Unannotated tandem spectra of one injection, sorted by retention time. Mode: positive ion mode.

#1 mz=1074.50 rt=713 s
#;m/z;rel. int.
1;204.088;186
2;274.096;401
3;292.102;203
4;414.305;345
5;470.267;452
6;899.630;931
7;900.638;614
8;979.601;1000
9;980.601;539
10;1000.542;192
11;1017.557;265
12;1052.402;196
13;1056.571;190
14;1056.793;275
15;1057.301;220
16;1057.533;244
17;1057.791;184
18;1059.561;625
19;1060.553;356
20;1062.541;221
21;1065.061;239
22;1072.551;253

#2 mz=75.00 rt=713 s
#;m/z;rel. int.
1;50.012;31
2;53.003;74
3;53.038;69
4;56.049;55
5;58.026;34
6;58.066;46
7;59.049;1000
8;60.051;118
9;60.080;79
10;61.034;131
11;69.044;151
12;73.070;37

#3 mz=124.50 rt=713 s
#;m/z;rel. int.
1;55.053;114
2;57.071;137
3;58.065;668
4;59.049;419
5;59.073;263
6;65.039;237
7;67.053;90
8;70.065;87
9;72.082;121
10;73.065;173
11;77.039;130
12;79.054;112
13;81.035;89
14;84.041;150
15;84.959;141
16;91.055;204
17;93.058;196
18;108.080;250
19;109.008;126
20;117.096;163
21;118.087;1000
22;121.027;212

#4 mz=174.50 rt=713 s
#;m/z;rel. int.
1;73.064;321
2;93.070;343
3;95.086;338
4;105.069;257
5;107.085;458
6;114.963;568
7;133.063;267
8;135.045;313
9;135.103;504
10;137.097;290
11;142.994;1000
12;149.027;847
13;151.076;520
14;151.123;319
15;152.140;356
16;156.082;324
17;158.096;338
18;158.155;485
19;162.115;489
20;163.040;663
21;165.081;381
22;170.093;477

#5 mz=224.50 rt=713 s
#;m/z;rel. int.
1;91.056;167
2;105.070;115
3;121.064;146
4;131.087;106
5;149.024;270
6;151.076;1000
7;152.078;146
8;159.066;148
9;163.116;109
10;165.060;120
11;165.092;858
12;165.126;99
13;166.093;107
14;193.088;585
15;194.091;133
16;205.158;423
17;207.157;118
18;211.096;176
19;211.133;100
20;212.102;126
21;217.111;156
22;219.175;154

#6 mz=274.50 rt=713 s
#;m/z;rel. int.
1;128.060;30
2;149.022;1000
3;150.025;135
4;161.098;33
5;193.105;36
6;195.101;97
7;197.099;32
8;201.047;32
9;205.084;69
10;237.107;42
11;247.227;36
12;251.125;36
13;255.160;36
14;263.107;44

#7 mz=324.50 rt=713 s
#;m/z;rel. int.
1;187.123;167
2;212.096;90
3;213.103;102
4;215.117;1000
5;216.118;188
6;227.115;231
7;241.096;216
8;255.112;312
9;256.115;76
10;269.126;225
11;283.105;257
12;287.134;133
13;297.120;220
14;299.135;160
15;301.147;215
16;302.143;74
17;302.228;109
18;313.144;84
19;314.128;220
20;314.235;74
21;315.131;768
22;316.135;162

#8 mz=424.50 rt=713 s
#;m/z;rel. int.
1;133.100;41
2;135.117;40
3;147.118;45
4;149.133;41
5;158.082;83
6;159.117;51
7;161.133;64
8;175.148;63
9;201.164;84
10;213.164;44
11;215.180;63
12;237.155;44
13;238.144;46
14;252.162;50
15;321.259;230
16;322.262;71
17;339.269;364
18;340.272;104
19;385.311;41
20;414.300;1000
21;415.306;487
22;416.309;82

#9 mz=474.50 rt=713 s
#;m/z;rel. int.
1;299.141;91
2;341.017;231
3;412.286;167
4;414.301;458
5;415.302;522
6;416.300;138
7;422.039;104
8;429.091;128
9;430.298;265
10;432.313;145
11;445.119;231
12;446.122;123
13;448.306;132
14;454.294;755
15;455.298;278
16;464.225;92
17;466.323;135
18;469.142;95
19;469.189;116
20;470.268;1000
21;471.271;498
22;472.269;221

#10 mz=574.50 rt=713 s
#;m/z;rel. int.
1;158.912;134
2;204.085;236
3;355.262;492
4;356.265;127
5;357.270;110
6;373.271;277
7;374.273;108
8;385.307;179
9;396.041;124
10;414.296;327
11;454.294;183
12;470.262;1000
13;471.271;289
14;472.264;160
15;543.330;140
16;560.222;111
17;561.327;405
18;562.333;106
19;563.271;161
20;566.196;133
21;568.241;109
22;569.252;125

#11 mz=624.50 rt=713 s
#;m/z;rel. int.
1;174.885;212
2;299.136;364
3;332.139;506
4;355.069;258
5;355.260;299
6;367.292;206
7;373.273;240
8;385.310;1000
9;386.311;306
10;403.321;530
11;421.327;219
12;439.340;336
13;561.336;282
14;579.351;225
15;597.363;311
16;598.366;176
17;606.189;544
18;610.186;318
19;611.184;205
20;612.181;185
21;615.371;422
22;616.368;210

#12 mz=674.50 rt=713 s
#;m/z;rel. int.
1;315.101;138
2;333.145;143
3;461.159;163
4;477.298;161
5;479.166;122
6;511.203;123
7;529.209;228
8;547.219;109
9;629.230;216
10;630.230;96
11;647.241;130
12;651.312;102
13;653.331;1000
14;654.338;448
15;655.328;241
16;656.331;85
17;660.162;82
18;665.241;170
19;666.259;79
20;668.234;116
21;669.228;67
22;671.221;68

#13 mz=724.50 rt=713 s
#;m/z;rel. int.
1;245.071;73
2;295.046;63
3;311.017;172
4;499.125;102
5;515.108;451
6;516.111;160
7;517.117;175
8;518.124;53
9;699.299;51
10;702.107;79
11;702.211;51
12;703.205;96
13;704.104;72
14;705.238;231
15;706.237;60
16;711.325;114
17;712.361;59
18;717.227;49
19;717.346;55
20;718.081;68
21;721.215;1000
22;722.215;427

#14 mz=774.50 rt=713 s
#;m/z;rel. int.
1;281.049;293
2;414.296;562
3;415.309;383
4;644.135;365
5;692.271;294
6;753.401;499
7;754.262;307
8;755.375;620
9;756.314;444
10;756.394;669
11;757.400;275
12;757.531;308
13;758.224;483
14;759.215;1000
15;759.406;482
16;760.227;413
17;760.437;447
18;761.263;467
19;762.460;345
20;765.224;741
21;766.458;310
22;767.398;312

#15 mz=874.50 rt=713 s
#;m/z;rel. int.
1;274.092;149
2;414.295;1000
3;415.304;221
4;432.303;366
5;450.318;191
6;470.264;225
7;579.520;124
8;606.186;128
9;668.120;140
10;850.820;156
11;853.782;125
12;857.472;198
13;861.500;205
14;862.432;178
15;863.488;131
16;864.355;164
17;865.445;132
18;866.313;158
19;866.469;152
20;867.463;171
21;867.928;139
22;871.353;146

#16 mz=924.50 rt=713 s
#;m/z;rel. int.
1;414.299;626
2;415.301;428
3;433.311;191
4;472.302;206
5;644.150;240
6;900.630;1000
7;901.261;239
8;901.627;489
9;905.418;195
10;906.132;240
11;906.237;213
12;906.369;186
13;909.910;222
14;911.253;197
15;911.523;187
16;912.189;195
17;915.386;206
18;917.338;197
19;919.383;188
20;919.528;296
21;922.027;287
22;922.316;269

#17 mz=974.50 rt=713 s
#;m/z;rel. int.
1;274.091;185
2;414.301;486
3;899.641;1000
4;900.637;537
5;953.658;195
6;953.806;449
7;953.951;595
8;954.087;347
9;954.234;500
10;954.378;294
11;954.520;222
12;959.521;190
13;959.659;266
14;959.812;412
15;959.951;391
16;960.094;299
17;960.239;423
18;960.396;206
19;963.392;180
20;965.524;261
21;965.807;282
22;965.945;218

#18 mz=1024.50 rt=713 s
#;m/z;rel. int.
1;274.086;633
2;414.295;762
3;470.253;415
4;954.071;541
5;966.118;467
6;1002.037;453
7;1002.236;449
8;1005.555;1000
9;1006.602;650
10;1008.963;478
11;1009.420;677
12;1012.833;452
13;1016.469;452
14;1017.535;788
15;1018.600;430
16;1018.706;654
17;1019.284;554
18;1019.440;708
19;1021.503;506
20;1022.347;989

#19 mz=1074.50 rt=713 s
#;m/z;rel. int.
1;274.092;399
2;292.103;309
3;414.298;307
4;470.262;428
5;899.626;995
6;900.643;625
7;901.632;211
8;979.590;1000
9;980.591;542
10;981.608;227
11;1017.527;312
12;1052.391;176
13;1052.510;206
14;1056.320;325
15;1056.527;177
16;1056.607;189
17;1057.292;183
18;1059.549;390
19;1060.545;272
20;1061.397;196
21;1061.542;272
22;1071.451;196

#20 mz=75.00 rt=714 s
#;m/z;rel. int.
1;50.013;43
2;51.020;55
3;53.003;152
4;53.039;34
5;54.036;45
6;55.050;46
7;56.049;46
8;58.027;58
9;59.049;1000
10;60.049;127
11;60.081;36
12;61.035;248
13;69.044;283
14;70.064;116
15;72.081;40

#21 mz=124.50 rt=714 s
#;m/z;rel. int.
1;58.066;843
2;59.050;433
3;59.072;161
4;61.030;93
5;65.039;198
6;68.985;111
7;70.068;131
8;72.083;177
9;73.066;165
10;77.040;111
11;79.054;159
12;80.051;126
13;89.059;134
14;92.056;100
15;93.071;108
16;107.088;107
17;109.010;109
18;109.077;86
19;117.069;210
20;118.087;1000
21;119.093;138
22;121.030;262

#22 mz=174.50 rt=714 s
#;m/z;rel. int.
1;73.065;453
2;77.042;385
3;84.960;478
4;91.055;500
5;93.062;543
6;96.954;419
7;105.073;390
8;114.962;581
9;130.068;365
10;133.068;438
11;135.044;817
12;135.106;480
13;142.994;896
14;149.026;1000
15;151.076;396
16;155.094;370
17;162.112;615
18;163.037;439
19;163.114;528
20;165.119;414
21;170.097;420
22;171.027;407

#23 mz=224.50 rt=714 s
#;m/z;rel. int.
1;91.052;132
2;93.070;157
3;135.079;137
4;141.064;164
5;145.095;234
6;149.021;586
7;151.075;1000
8;159.065;262
9;165.054;147
10;165.089;424
11;166.087;152
12;193.085;478
13;194.094;125
14;205.158;475
15;206.163;129
16;207.169;139
17;211.130;231
18;213.101;201
19;217.107;194
20;219.173;230
21;220.183;180
22;221.108;160

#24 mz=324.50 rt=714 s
#;m/z;rel. int.
1;187.123;195
2;212.097;113
3;213.103;97
4;215.118;1000
5;216.121;201
6;227.116;181
7;228.110;87
8;240.092;97
9;241.097;263
10;255.110;326
11;269.126;228
12;283.108;260
13;287.138;138
14;297.121;142
15;299.136;137
16;301.151;205
17;302.236;100
18;314.128;214
19;314.230;138
20;315.132;766
21;316.138;181
22;317.132;110

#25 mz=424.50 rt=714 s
#;m/z;rel. int.
1;76.039;48
2;133.100;52
3;135.117;55
4;147.117;64
5;149.132;52
6;158.082;85
7;159.117;54
8;161.133;75
9;175.149;64
10;177.127;47
11;201.164;73
12;213.165;55
13;215.180;63
14;252.164;55
15;321.258;257
16;322.264;75
17;339.270;404
18;340.273;114
19;385.313;55
20;414.300;1000
21;415.306;551
22;416.308;108

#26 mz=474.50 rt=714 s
#;m/z;rel. int.
1;340.272;81
2;341.018;123
3;412.286;82
4;414.301;353
5;415.303;404
6;416.297;131
7;422.031;100
8;429.094;109
9;430.296;237
10;431.291;92
11;445.122;201
12;448.314;115
13;449.308;87
14;454.292;611
15;455.298;214
16;464.266;79
17;466.315;137
18;468.213;83
19;469.147;124
20;470.267;1000
21;471.270;341
22;472.271;203

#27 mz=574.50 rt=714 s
#;m/z;rel. int.
1;158.912;119
2;204.085;290
3;355.263;365
4;373.273;240
5;385.312;382
6;396.041;152
7;403.317;137
8;414.296;508
9;415.300;203
10;432.306;132
11;449.336;140
12;454.289;189
13;470.266;1000
14;471.273;297
15;551.221;117
16;561.259;137
17;561.331;427
18;563.306;126
19;564.258;115
20;565.286;143
21;569.297;121
22;571.264;147

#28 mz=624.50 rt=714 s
#;m/z;rel. int.
1;174.887;310
2;299.140;467
3;332.140;611
4;355.071;292
5;385.313;1000
6;386.313;264
7;403.320;550
8;439.338;292
9;461.326;276
10;561.341;271
11;579.355;211
12;597.362;258
13;606.191;835
14;607.187;379
15;607.311;238
16;608.190;345
17;610.190;422
18;611.184;237
19;612.190;244
20;615.375;477
21;616.371;302
22;618.363;207

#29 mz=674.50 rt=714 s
#;m/z;rel. int.
1;315.101;97
2;333.144;124
3;461.154;145
4;477.297;124
5;479.165;96
6;511.194;90
7;529.204;170
8;547.218;96
9;587.213;74
10;629.222;197
11;630.219;79
12;647.236;89
13;651.322;122
14;653.328;1000
15;654.335;410
16;655.332;223
17;656.338;64
18;664.321;59
19;665.260;153
20;668.228;210
21;669.245;100
22;670.238;59

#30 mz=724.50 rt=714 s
#;m/z;rel. int.
1;245.069;66
2;295.040;77
3;311.014;215
4;499.118;140
5;515.105;558
6;516.109;126
7;517.115;186
8;518.121;73
9;644.145;69
10;703.199;126
11;703.343;67
12;704.094;64
13;704.200;91
14;705.222;218
15;706.241;72
16;709.244;66
17;711.265;73
18;711.342;79
19;717.225;98
20;719.218;71
21;721.209;1000
22;722.212;451

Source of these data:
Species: Homo sapiens
Acquired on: TripleTOF 5600+
Run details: clinical group: NASH with hepatocellular carcinoma; method: SWATH positive mode; material: serum
Study: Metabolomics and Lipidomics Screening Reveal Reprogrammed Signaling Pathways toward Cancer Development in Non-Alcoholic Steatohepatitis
